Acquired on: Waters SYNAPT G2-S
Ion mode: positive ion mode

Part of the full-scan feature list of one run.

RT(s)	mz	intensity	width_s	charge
712	412.850	2.2e2	91	-
712	350.250	1.9e2	39	-
712	132.988	1.5e2	52	-
712	217.131	1.5e2	28	-
716	257.100	3.1e2	71	-
716	259.152	2.6e2	83	-
716	327.249	2.2e2	52	-
716	291.192	2.1e2	39	-
716	289.175	2.1e2	31	-
716	745.591	2.0e2	47	-
720	125.091	7.2e2	36	-
720	469.326	5.1e2	28	-
720	758.219	3.6e2	55	-
720	251.124	3.3e2	91	-
720	361.243	3.2e2	23	-
720	781.146	2.7e2	36	-
720	190.110	2.4e2	31	-
720	760.214	2.2e2	36	-
720	842.762	2.1e2	62	-
724	354.282	6.6e2	21	-
724	230.248	6.2e2	32	-
724	669.466	4.2e2	24	-
724	779.149	3.2e2	20	-
724	269.137	2.7e2	31	-
724	370.868	2.3e2	88	-
724	211.131	2.1e2	32	-
724	344.864	2.1e2	63	-
724	485.301	1.9e2	16	-
724	226.216	1.5e2	55	-
724	304.297	1.5e2	40	-
724	312.361	1.4e2	23	-
724	306.243	1.4e2	28	-
728	201.073	1.6e3	250	-
728	287.142	3.0e2	76	-
728	200.864	3.0e2	52	-
728	231.084	2.9e2	70	-
728	177.102	1.8e2	24	-
728	443.332	1.8e2	39	-
732	175.034	3.1e2	63	-
732	556.859	2.6e2	47	-
